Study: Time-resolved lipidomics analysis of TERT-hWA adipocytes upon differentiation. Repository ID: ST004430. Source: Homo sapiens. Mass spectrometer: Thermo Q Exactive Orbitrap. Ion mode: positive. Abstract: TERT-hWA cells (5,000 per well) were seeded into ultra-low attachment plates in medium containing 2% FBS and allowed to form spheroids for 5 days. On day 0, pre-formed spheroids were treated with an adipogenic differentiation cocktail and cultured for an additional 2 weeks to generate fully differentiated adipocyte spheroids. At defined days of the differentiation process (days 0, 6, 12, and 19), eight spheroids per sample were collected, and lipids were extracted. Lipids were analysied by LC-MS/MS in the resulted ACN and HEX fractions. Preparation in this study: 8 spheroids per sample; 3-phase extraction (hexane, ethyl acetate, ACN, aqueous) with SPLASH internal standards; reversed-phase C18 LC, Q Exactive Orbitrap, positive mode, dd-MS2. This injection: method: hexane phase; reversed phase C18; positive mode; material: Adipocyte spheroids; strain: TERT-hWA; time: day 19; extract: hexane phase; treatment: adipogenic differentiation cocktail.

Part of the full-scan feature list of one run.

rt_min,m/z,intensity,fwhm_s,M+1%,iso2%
13.90,794.688,6.1e4,19,-,-
13.90,780.670,6.1e4,56,-,-
13.90,606.787,5.7e4,253,-,-
13.90,288.922,5.3e4,21,-,-
13.90,964.786,5.1e4,53,-,-
13.90,265.180,5.0e4,83,-,-
13.90,480.158,4.8e4,21,-,-
13.94,795.498,2.8e5,13,45,-
13.94,717.483,2.7e5,13,35,39
13.94,549.472,2.3e5,13,-,-
13.94,637.540,2.3e5,13,52,-
13.94,808.703,2.3e5,24,53,-
13.94,863.486,1.9e5,13,-,-
13.94,724.609,1.9e5,13,51,-
13.94,770.648,1.8e5,16,44,-
13.94,744.498,1.2e5,13,-,-
13.94,785.466,1.1e5,11,-,-
13.94,931.472,1.0e5,13,-,-
13.94,792.672,1.0e5,21,-,-
13.94,393.288,7.9e4,37,-,-
13.94,271.152,6.0e4,169,-,-
13.94,260.194,5.2e4,153,-,-
13.94,269.175,4.5e4,78,-,-
13.99,793.613,2.1e5,19,50,-
13.99,838.838,1.1e5,331,-,-
13.99,386.152,1.0e5,673,-,-
13.99,828.811,1.0e5,522,-,-
13.99,659.596,9.1e4,11,-,-
13.99,560.423,8.5e4,56,-,-
13.99,782.687,6.8e4,22,-,-
13.99,974.812,6.4e4,104,-,-
13.99,462.147,6.0e4,91,-,-
13.99,301.162,5.7e4,118,-,-
13.99,310.913,5.5e4,277,-,-
13.99,377.326,3.8e4,30,-,-
14.03,740.638,2.9e5,19,55,-
14.03,642.569,2.3e5,11,-,-
14.03,355.283,1.9e5,19,-,-
14.03,666.564,9.1e4,11,-,-
14.03,736.543,5.9e4,113,-,-
14.03,281.165,5.3e4,11,-,-
14.03,313.235,4.6e4,121,-,-
14.08,745.593,2.0e5,16,44,-
14.08,806.686,1.0e5,43,-,-
14.08,798.573,9.8e4,14,-,-
14.08,811.641,8.7e4,45,-,-
14.08,837.659,6.4e4,64,-,-
14.08,906.828,5.4e4,46,-,-
14.12,710.519,6.1e4,46,-,-
14.12,751.564,4.8e4,19,-,-
14.17,694.597,1.9e5,46,-,-
14.17,464.374,1.9e5,449,-,-
14.17,861.737,8.9e4,16,-,-
14.17,699.554,8.1e4,35,-,-
14.17,290.867,5.1e4,59,-,-
14.17,359.254,5.1e4,48,-,-
14.17,252.217,4.6e4,48,-,-
14.17,288.181,4.4e4,46,-,-
14.21,701.410,1.4e5,35,48,-
14.21,732.613,1.3e5,27,-,-
14.21,256.851,7.8e4,54,-,-
14.21,785.628,4.8e4,14,-,-
14.21,438.349,4.8e4,64,-,-
14.21,304.300,3.8e4,19,-,-
14.26,685.436,2.4e5,59,-,-
14.26,746.541,1.8e5,14,-,-
14.26,780.594,1.4e5,14,-,-
14.26,751.498,1.2e5,14,-,-
14.26,808.622,9.9e4,22,-,-
14.26,722.632,5.0e4,16,-,-
14.26,263.082,3.9e4,35,-,-
14.30,402.825,6.5e4,234,-,-
14.30,672.778,4.2e4,27,-,-
14.30,265.180,4.1e4,13,-,-
14.30,450.358,4.0e4,27,-,-
14.35,351.100,1.7e5,70,-,-
14.35,495.835,4.6e4,43,-,-
14.35,700.557,4.2e4,22,-,-
14.35,334.837,4.2e4,35,-,-
14.35,285.243,3.8e4,13,-,-
14.39,562.520,5.0e4,73,-,-
14.39,366.264,4.0e4,37,-,-
14.44,807.562,2.7e5,13,50,-
14.44,802.606,2.6e5,13,56,-
14.44,823.534,9.4e4,11,-,-
14.44,868.589,7.8e4,11,-,-
14.48,689.513,2.2e5,19,50,-
14.48,271.033,6.5e4,43,-,-
14.48,436.871,4.8e4,46,-,-
14.48,332.916,4.2e4,46,-,-
14.48,362.759,4.1e4,19,-,-
14.48,283.226,3.7e4,27,-,-
14.48,295.212,3.6e4,16,-,-
14.48,381.341,3.4e4,16,-,-
14.53,806.610,2.7e5,13,57,-
14.53,783.533,1.9e5,13,65,-
14.53,799.507,1.4e5,11,-,-
14.53,348.990,6.0e4,59,-,-
14.53,643.572,5.9e4,27,-,-
14.53,429.262,4.0e4,24,-,-
14.53,557.447,3.9e4,40,-,-
14.53,385.236,3.6e4,29,-,-
14.57,350.987,6.2e4,67,-,-
14.57,256.851,4.9e4,27,-,-
14.57,394.302,4.8e4,38,-,-
14.57,964.787,3.5e4,19,-,-
14.62,376.060,6.3e4,177,-,-
14.62,547.473,6.0e4,11,-,-
14.62,819.709,5.4e4,11,-,-
14.62,417.378,4.5e4,16,-,-
14.62,563.822,4.5e4,59,-,-
14.62,267.121,4.3e4,38,-,-
14.62,402.358,3.9e4,21,-,-
14.62,276.217,3.8e4,24,-,-
14.66,553.460,2.4e5,51,42,-
14.66,427.847,5.3e4,62,-,-
14.66,752.791,4.9e4,54,-,-
14.66,269.075,4.8e4,46,-,-
14.66,352.234,4.6e4,37,-,-
14.66,335.175,4.6e4,40,-,-
14.66,293.173,4.3e4,51,-,-
14.66,399.179,4.2e4,16,-,-
14.71,393.299,2.2e5,59,-,-
14.71,456.231,4.3e4,54,-,-
14.71,400.903,3.3e4,19,-,-
14.75,831.648,1.1e5,24,59,-
14.75,299.147,5.2e4,51,-,-
14.75,442.303,4.9e4,43,-,-
14.75,352.248,4.0e4,45,-,-
14.75,476.906,3.8e4,35,-,-
14.79,855.648,1.0e5,24,50,-
14.79,330.301,3.6e4,19,-,-
14.84,865.690,2.1e5,48,55,-
14.84,787.642,7.4e4,16,-,-
14.84,782.687,7.1e4,16,-,-
14.84,645.544,6.9e4,11,-,-
14.84,732.614,6.6e4,16,-,-
14.84,640.588,6.3e4,29,-,-
14.84,269.136,5.5e4,244,-,-
14.84,349.060,5.3e4,37,-,-
14.84,470.813,5.2e4,56,-,-
14.84,332.206,4.6e4,495,-,-
14.84,276.120,4.0e4,35,-,-
14.84,316.212,3.9e4,24,-,-
14.84,257.100,3.7e4,35,-,-
14.88,694.719,1.1e5,21,52,-
14.88,313.162,4.9e4,51,-,-
14.93,813.659,2.0e5,40,-,-
14.93,860.734,1.9e5,48,64,-
14.93,290.284,6.1e4,424,-,-
14.93,334.332,5.5e4,177,-,-
14.93,260.194,4.7e4,21,-,-
14.93,308.207,4.5e4,48,-,-
14.93,304.300,4.3e4,27,-,-
14.97,808.703,2.4e5,59,53,-
14.97,619.528,1.2e5,16,-,-
15.02,823.527,1.1e5,30,-,-
15.02,614.573,1.1e5,11,-,-
15.02,707.533,6.6e4,24,-,-
15.02,434.780,5.2e4,48,-,-
15.02,313.235,4.9e4,45,-,-
15.06,713.638,2.9e5,30,-,-
15.06,549.488,2.2e5,16,39,-
15.06,411.347,2.1e5,13,-,-
15.06,821.647,1.2e5,24,-,-
15.06,393.288,1.0e5,43,-,-
15.06,1079.838,7.3e4,24,-,-
15.06,285.298,5.0e4,83,-,-
15.06,497.425,5.0e4,67,-,-
15.06,746.517,4.9e4,22,-,-
15.11,626.845,9.4e4,540,-,-
15.11,896.797,6.3e4,352,-,-
15.15,678.516,2.6e5,13,-,-
15.15,513.420,5.8e4,234,-,-
15.19,750.794,9.5e4,599,-,-
15.19,264.929,8.2e4,689,-,-
15.19,388.255,6.0e4,132,-,-
15.19,855.649,5.9e4,11,-,-
15.19,450.358,5.2e4,19,-,-
15.19,310.913,5.1e4,62,-,-
15.19,299.258,4.5e4,24,-,-
15.24,760.646,2.9e5,19,40,-
15.24,1077.832,2.2e5,30,65,-
15.24,686.613,2.0e5,22,-,-
15.24,756.542,2.0e5,24,-,-
15.24,687.616,1.8e5,32,35,-
15.24,682.520,1.6e5,24,-,-
15.24,745.514,1.2e5,24,-,-
15.24,682.678,1.2e5,24,-,-
15.24,687.603,1.2e5,24,-,-
15.24,798.683,1.2e5,24,-,-
15.24,687.504,1.1e5,27,-,-
15.24,665.572,1.0e5,22,-,-
15.24,765.605,9.0e4,16,-,-
15.24,752.640,8.2e4,22,-,-
15.24,891.516,8.1e4,22,-,-
15.24,335.221,7.1e4,245,-,-
15.24,682.502,6.1e4,22,-,-
15.24,408.918,5.9e4,67,-,-
15.24,322.223,5.3e4,298,-,-
